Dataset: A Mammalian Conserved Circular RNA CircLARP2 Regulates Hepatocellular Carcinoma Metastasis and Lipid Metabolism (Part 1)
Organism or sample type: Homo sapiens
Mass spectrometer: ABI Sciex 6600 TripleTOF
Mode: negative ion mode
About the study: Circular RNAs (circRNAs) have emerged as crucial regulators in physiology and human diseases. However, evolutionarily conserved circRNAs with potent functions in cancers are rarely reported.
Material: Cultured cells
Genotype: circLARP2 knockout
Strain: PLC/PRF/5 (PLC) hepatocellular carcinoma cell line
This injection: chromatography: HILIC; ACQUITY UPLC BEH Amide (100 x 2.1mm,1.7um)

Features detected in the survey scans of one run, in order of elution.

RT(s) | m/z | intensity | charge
691 | 700.192 | 1.1e6 | -
691 | 281.250 | 9.1e5 | 1
691 | 700.886 | 8.5e5 | 1
691 | 1458.102 | 5.4e5 | 1
691 | 1512.142 | 4.5e5 | 1
691 | 436.285 | 3.1e5 | -
691 | 1475.069 | 2.6e5 | -
692 | 830.491 | 9.6e5 | -
692 | 718.578 | 5.7e5 | 1
692 | 1498.158 | 4.5e5 | 1
692 | 1451.072 | 3.8e5 | -
692 | 1484.132 | 3.0e5 | -
692 | 1508.116 | 3.0e5 | -
692 | 750.175 | 2.9e5 | -
692 | 880.507 | 2.6e5 | -
693 | 818.535 | 1.2e6 | 1
693 | 1502.097 | 5.6e5 | 1
693 | 789.559 | 5.6e5 | -
693 | 1528.115 | 4.1e5 | 1
693 | 1435.133 | 3.3e5 | -
693 | 1450.067 | 2.5e5 | -
693 | 824.545 | 1.9e5 | -
693 | 1461.141 | 1.9e5 | -
694 | 844.550 | 4.6e5 | -
694 | 1367.847 | 3.2e5 | -
694 | 1478.916 | 2.8e5 | 1
694 | 771.531 | 1.8e5 | -
695 | 864.615 | 8.8e5 | 1
695 | 878.632 | 3.0e5 | 1
695 | 856.506 | 3.0e5 | -
695 | 726.915 | 2.6e5 | -
696 | 1538.157 | 6.7e5 | 1
696 | 1462.129 | 5.5e5 | 1
696 | 934.659 | 5.3e5 | 1
696 | 1564.175 | 3.1e5 | 1
696 | 896.642 | 2.0e5 | -
696 | 554.516 | 1.4e5 | -
696 | 236.106 | 1.2e5 | -
697 | 704.550 | 1.0e6 | -
697 | 764.560 | 7.5e5 | 1
697 | 874.582 | 4.7e5 | -
697 | 1578.206 | 2.7e5 | -
697 | 1511.189 | 2.6e5 | -
697 | 1557.156 | 2.4e5 | -
697 | 1485.171 | 2.3e5 | 1
697 | 943.631 | 2.0e5 | -
697 | 820.592 | 2.0e5 | -
698 | 897.638 | 5.4e5 | -
698 | 942.692 | 4.2e5 | 1
698 | 1582.147 | 1.8e5 | -
698 | 716.563 | 1.7e5 | -
699 | 1490.151 | 8.8e5 | 1
699 | 1594.206 | 8.0e5 | 1
699 | 916.677 | 5.8e5 | 1
700 | 1617.257 | 9.6e5 | 1
700 | 1590.205 | 4.0e5 | -
700 | 1604.223 | 3.2e5 | 1
700 | 1566.193 | 2.6e5 | -
700 | 960.675 | 2.1e5 | -
700 | 1591.237 | 8.5e5 | 1
700 | 833.073 | 7.0e5 | 1
700 | 742.577 | 6.1e5 | 1
700 | 1690.213 | 2.8e5 | -
700 | 854.629 | 2.7e5 | -
700 | 824.583 | 1.9e5 | -
701 | 962.571 | 5.5e5 | 1
701 | 1714.227 | 3.6e5 | -
701 | 1249.825 | 2.0e5 | -
702 | 892.646 | 5.8e5 | 1
702 | 822.584 | 5.7e5 | -
702 | 858.167 | 3.7e5 | 1
702 | 1399.099 | 2.0e5 | -
703 | 1672.256 | 7.7e5 | 1
703 | 833.026 | 6.9e5 | 1
703 | 1688.210 | 5.0e5 | 1
703 | 773.537 | 4.5e5 | -
703 | 849.601 | 3.5e5 | -
703 | 946.589 | 2.3e5 | -
703 | 1594.224 | 2.0e5 | -
703 | 217.770 | 1.7e5 | -
704 | 788.554 | 7.2e5 | 1
704 | 1669.288 | 5.2e5 | 1
704 | 1541.177 | 4.8e5 | -
704 | 1715.228 | 2.9e5 | -
705 | 283.265 | 1.3e5 | -
706 | 866.630 | 1.2e6 | 1
706 | 818.574 | 9.3e5 | 1
706 | 568.533 | 8.8e5 | 1
706 | 968.707 | 3.3e5 | 1
706 | 823.584 | 3.3e5 | -
706 | 1205.792 | 3.0e5 | -
706 | 850.602 | 2.2e5 | -
706 | 1630.234 | 1.9e5 | -
706 | 598.544 | 1.4e5 | -
707 | 988.699 | 6.7e5 | -
707 | 689.535 | 6.5e5 | -
707 | 828.577 | 1.3e5 | -
708 | 1579.219 | 4.1e5 | 1
708 | 916.571 | 2.0e5 | -
708 | 942.692 | 1.9e5 | -
708 | 985.620 | 1.8e5 | -
708 | 731.545 | 1.4e5 | -
709 | 816.579 | 9.2e5 | 1
709 | 923.652 | 8.0e5 | 1
709 | 1582.184 | 5.9e5 | 1
709 | 968.587 | 3.4e5 | 1
709 | 898.515 | 2.6e5 | -
709 | 1538.124 | 2.6e5 | 1
709 | 943.630 | 1.7e5 | -
709 | 768.960 | 1.6e5 | -
709 | 722.515 | 1.1e5 | -
710 | 1554.200 | 1.8e5 | -
710 | 904.533 | 1.8e5 | -
710 | 1484.111 | 1.0e5 | -
711 | 821.592 | 9.1e5 | -
711 | 897.637 | 7.0e5 | 1
711 | 1528.173 | 2.2e5 | 1
711 | 934.659 | 2.1e5 | -
712 | 828.617 | 1.0e6 | -
712 | 1164.766 | 9.7e5 | 1
712 | 872.605 | 3.2e5 | 1
712 | 848.595 | 2.4e5 | -
712 | 917.615 | 2.0e5 | -
712 | 1591.191 | 1.8e5 | -
712 | 694.601 | 1.7e5 | -
712 | 910.619 | 1.5e5 | -
712 | 763.572 | 1.4e5 | -
712 | 942.590 | 1.2e5 | -
712 | 1616.203 | 1.1e5 | -
712 | 1544.167 | 1.0e5 | -
713 | 744.594 | 6.5e5 | -
713 | 782.534 | 5.4e5 | 1
713 | 870.567 | 3.9e5 | 1
713 | 988.583 | 3.0e5 | 1
713 | 789.588 | 1.9e5 | -
713 | 782.610 | 1.8e5 | -
713 | 1118.761 | 1.8e5 | -
713 | 844.508 | 9.8e4 | -
714 | 994.603 | 3.5e5 | 1
714 | 854.632 | 3.5e5 | -
714 | 1196.794 | 3.5e5 | 1
714 | 824.546 | 2.9e5 | 1
714 | 1618.234 | 1.9e5 | -
714 | 1540.168 | 1.8e5 | -
714 | 594.549 | 1.6e5 | -
714 | 819.594 | 1.2e5 | -
714 | 991.639 | 1.2e5 | -
714 | 724.530 | 1.2e5 | -
715 | 842.593 | 1.0e6 | 1
715 | 916.648 | 2.4e5 | -
715 | 870.657 | 1.6e5 | -
715 | 875.617 | 1.5e5 | -
715 | 864.574 | 1.2e5 | -
715 | 668.586 | 9.0e4 | -
715 | 862.522 | 8.8e4 | -
716 | 868.648 | 9.9e5 | -
716 | 794.534 | 6.4e5 | 1
716 | 844.550 | 6.0e5 | 1
716 | 678.531 | 5.2e5 | 1
716 | 786.531 | 3.7e5 | 1
716 | 654.571 | 2.7e5 | 1
716 | 880.647 | 2.4e5 | -
716 | 242.944 | 2.2e5 | -
716 | 1138.752 | 1.8e5 | -
716 | 958.619 | 1.8e5 | 1
716 | 690.544 | 1.6e5 | 1
716 | 1292.092 | 1.5e5 | -
716 | 888.594 | 1.5e5 | -
716 | 649.555 | 1.4e5 | -
716 | 1425.174 | 1.2e5 | -
716 | 1699.267 | 9.8e4 | -
717 | 952.630 | 5.8e5 | 1
717 | 824.619 | 5.1e5 | 1
717 | 627.534 | 3.9e5 | 1
717 | 760.588 | 2.5e5 | 1
717 | 1020.617 | 1.4e5 | -
717 | 912.540 | 1.2e5 | -
717 | 1170.779 | 9.5e4 | -
718 | 1522.125 | 2.1e5 | 1
718 | 1630.973 | 1.9e5 | -
718 | 1590.188 | 1.7e5 | -
718 | 1136.726 | 1.4e5 | -
718 | 1568.204 | 1.0e5 | -
719 | 688.531 | 8.1e5 | 1
719 | 1558.185 | 4.7e5 | 1
719 | 1310.104 | 4.0e5 | 1
719 | 1504.168 | 1.3e5 | 1
719 | 943.505 | 1.3e5 | -
719 | 1472.113 | 1.3e5 | 1
719 | 872.565 | 1.2e5 | -
719 | 1626.174 | 1.2e5 | -
719 | 781.600 | 1.0e5 | -
720 | 838.562 | 9.2e5 | -
720 | 880.534 | 6.9e5 | 1
720 | 1532.165 | 4.3e5 | 1
720 | 1584.201 | 3.4e5 | 1
720 | 802.518 | 2.6e5 | 1
721 | 1492.932 | 7.7e5 | 1
721 | 780.640 | 3.2e5 | -
721 | 828.520 | 3.1e5 | 1
721 | 1538.121 | 2.7e5 | 1
721 | 1556.219 | 2.7e5 | -
721 | 990.712 | 1.8e5 | -
721 | 1135.724 | 1.6e5 | -
722 | 1512.104 | 1.0e6 | 1
722 | 744.166 | 7.1e5 | 1
722 | 1498.127 | 5.5e5 | 1
722 | 1526.201 | 2.0e5 | 1
722 | 1463.124 | 1.7e5 | 1
722 | 964.696 | 1.7e5 | -
722 | 1524.139 | 1.6e5 | -
722 | 480.311 | 1.4e5 | -
723 | 744.928 | 9.3e5 | 1
723 | 1546.185 | 3.8e5 | 1
723 | 1530.190 | 2.3e5 | 1
723 | 1486.126 | 2.2e5 | 1
723 | 942.503 | 1.9e5 | -
723 | 1580.086 | 1.1e5 | 1
723 | 882.529 | 9.9e4 | -
724 | 1460.111 | 7.8e5 | 1
724 | 744.204 | 5.5e5 | 1
724 | 754.623 | 5.3e5 | 1
724 | 281.249 | 4.3e5 | -
724 | 1500.188 | 2.4e5 | 1
724 | 858.542 | 2.3e5 | -
724 | 906.636 | 2.2e5 | -
724 | 1567.163 | 1.9e5 | -
724 | 889.482 | 1.5e5 | -
724 | 283.265 | 1.5e5 | -
724 | 1542.158 | 1.3e5 | -
724 | 1574.074 | 1.2e5 | -
725 | 764.560 | 7.9e5 | 1
725 | 1479.020 | 6.0e5 | 1
725 | 1479.523 | 5.0e5 | 2
725 | 662.576 | 3.8e5 | 1
725 | 1482.913 | 3.0e5 | 1
725 | 1540.138 | 2.6e5 | -
725 | 1449.849 | 2.4e5 | 1
725 | 1105.736 | 2.2e5 | 2
725 | 1491.523 | 2.2e5 | 2
725 | 1513.550 | 1.8e5 | -
725 | 1525.142 | 1.6e5 | -
725 | 772.643 | 1.3e5 | -
726 | 636.560 | 1.0e6 | 1
726 | 653.550 | 2.5e5 | -
726 | 862.560 | 2.1e5 | -
726 | 311.021 | 2.1e5 | -
726 | 590.553 | 1.8e5 | -
726 | 918.665 | 1.7e5 | -
726 | 730.545 | 1.3e5 | -
727 | 1335.856 | 1.1e6 | 1
727 | 1467.417 | 9.0e5 | 1
727 | 231.932 | 8.3e5 | -
727 | 626.530 | 2.8e5 | 1
727 | 265.149 | 2.1e5 | -
727 | 1289.851 | 1.5e5 | -
727 | 401.079 | 1.4e5 | -
727 | 923.654 | 1.1e5 | -
728 | 1534.902 | 8.0e5 | 1
728 | 1628.967 | 5.6e5 | 1
728 | 1501.410 | 2.0e5 | -
728 | 900.595 | 1.7e5 | 1
730 | 910.659 | 9.5e5 | -
730 | 956.707 | 5.4e5 | 1
730 | 869.650 | 5.1e5 | 1
730 | 1309.840 | 4.2e5 | 1
730 | 1543.216 | 4.1e5 | 1
730 | 690.547 | 2.5e5 | 1
730 | 960.636 | 2.1e5 | -
730 | 1155.791 | 1.8e5 | -
730 | 1424.836 | 1.5e5 | -
730 | 859.592 | 1.3e5 | -
731 | 1034.740 | 1.1e6 | 1
731 | 1255.776 | 7.7e5 | 1
731 | 730.580 | 6.0e5 | 1
731 | 988.736 | 2.4e5 | 1
731 | 761.583 | 2.2e5 | -
731 | 1070.701 | 1.7e5 | -
731 | 1102.727 | 1.3e5 | -
731 | 888.580 | 1.3e5 | -
731 | 928.625 | 1.0e5 | -
732 | 979.641 | 3.7e5 | 1
732 | 973.622 | 2.3e5 | 1
732 | 930.691 | 2.2e5 | -
732 | 1161.739 | 1.9e5 | 1
732 | 669.513 | 1.8e5 | -
732 | 249.979 | 1.6e5 | -
732 | 681.528 | 1.5e5 | 1
732 | 1279.831 | 1.3e5 | -
732 | 862.638 | 1.3e5 | -
733 | 976.698 | 4.3e5 | 1
733 | 717.562 | 3.7e5 | -
733 | 1331.823 | 2.8e5 | 1
733 | 815.667 | 1.9e5 | -
733 | 1642.322 | 1.8e5 | 1
733 | 774.546 | 1.2e5 | -
733 | 1683.265 | 1.2e5 | 1
733 | 943.678 | 1.2e5 | 1
733 | 1577.230 | 9.9e4 | -
733 | 1621.259 | 9.7e4 | -
734 | 1615.275 | 4.7e5 | 1
734 | 782.611 | 4.7e5 | -
734 | 780.638 | 3.6e5 | 1
734 | 808.551 | 3.4e5 | 1
734 | 1008.725 | 3.4e5 | 1
734 | 812.620 | 2.4e5 | 1
734 | 1569.227 | 1.8e5 | 1
734 | 865.581 | 1.6e5 | -
734 | 1645.274 | 1.2e5 | 1
734 | 982.600 | 1.2e5 | -
734 | 1614.244 | 1.1e5 | -
734 | 1563.218 | 1.0e5 | -
734 | 1015.566 | 9.0e4 | -
735 | 732.558 | 7.8e5 | 1
735 | 757.628 | 6.3e5 | 1
735 | 946.575 | 3.1e5 | 1
735 | 849.675 | 2.4e5 | 1
735 | 1542.190 | 2.1e5 | -
735 | 1512.175 | 1.1e5 | 1
735 | 919.666 | 1.1e5 | -
736 | 895.668 | 5.9e5 | -
736 | 786.605 | 5.2e5 | 1
736 | 914.614 | 4.8e5 | 1
736 | 952.588 | 4.6e5 | 1
736 | 1588.232 | 3.8e5 | 1
736 | 940.631 | 3.0e5 | 1
736 | 1619.244 | 1.8e5 | 1
736 | 1656.222 | 1.3e5 | 1
736 | 789.589 | 1.2e5 | -
736 | 1020.578 | 1.0e5 | -
737 | 866.631 | 1.2e6 | 1
737 | 766.579 | 8.2e5 | 1
737 | 828.593 | 4.2e5 | 1
737 | 694.601 | 3.0e5 | 1
737 | 864.577 | 2.1e5 | -
737 | 930.596 | 1.3e5 | 1
737 | 1014.561 | 1.3e5 | -
737 | 746.519 | 1.2e5 | -
737 | 1349.766 | 1.1e5 | -
737 | 874.572 | 1.0e5 | -
737 | 1002.602 | 9.1e4 | -
738 | 1287.796 | 9.0e5 | 1
738 | 870.566 | 4.5e5 | 1
738 | 1209.781 | 2.1e5 | 1
738 | 1632.227 | 1.4e5 | 1
738 | 925.666 | 1.1e5 | 1
738 | 1574.190 | 1.0e5 | 1
738 | 1303.764 | 9.4e4 | -
739 | 1564.235 | 2.8e5 | 1
739 | 624.560 | 2.3e5 | -
739 | 1355.779 | 1.7e5 | 1
739 | 938.554 | 1.0e5 | -
740 | 857.680 | 1.0e6 | 1
740 | 869.681 | 8.3e5 | 1
740 | 1052.697 | 7.1e5 | 1
740 | 928.590 | 3.2e5 | 1
740 | 668.587 | 1.6e5 | 1
740 | 1492.174 | 1.4e5 | -
740 | 850.569 | 1.2e5 | -
740 | 1550.190 | 1.2e5 | 1
740 | 990.560 | 1.1e5 | -
740 | 1241.789 | 1.0e5 | -
740 | 1524.171 | 9.2e4 | 1
741 | 820.551 | 1.1e6 | 1
741 | 688.591 | 7.1e5 | 1
741 | 782.573 | 5.2e5 | 1
741 | 599.531 | 2.8e5 | 1
741 | 888.536 | 2.4e5 | 1
741 | 922.574 | 2.3e5 | 1
741 | 677.548 | 2.1e5 | 1
741 | 1526.192 | 2.0e5 | 1
741 | 936.674 | 1.9e5 | 1
741 | 1540.229 | 1.8e5 | 1
741 | 882.522 | 1.5e5 | -
741 | 1500.179 | 1.4e5 | 1
741 | 256.956 | 1.2e5 | -
741 | 642.587 | 1.2e5 | -
742 | 1261.780 | 3.0e5 | 1
742 | 566.554 | 2.9e5 | 1
742 | 626.550 | 2.7e5 | 1
742 | 563.554 | 2.1e5 | -
742 | 638.575 | 1.9e5 | -
742 | 1552.208 | 1.8e5 | 1
742 | 602.531 | 1.7e5 | -
742 | 639.579 | 1.3e5 | -
742 | 856.608 | 1.0e5 | -
742 | 680.549 | 9.3e4 | -
743 | 624.505 | 2.1e5 | 1
743 | 766.541 | 1.5e5 | -
743 | 629.550 | 1.1e5 | -
744 | 1168.755 | 4.7e5 | 1
744 | 1314.758 | 3.2e5 | 1
744 | 395.391 | 2.6e5 | -
744 | 743.581 | 1.9e5 | -
744 | 1308.742 | 1.7e5 | 1
744 | 580.533 | 1.5e5 | -
744 | 698.589 | 1.2e5 | -
744 | 1032.723 | 1.1e5 | -
744 | 934.550 | 9.0e4 | -
745 | 708.618 | 9.9e5 | 1
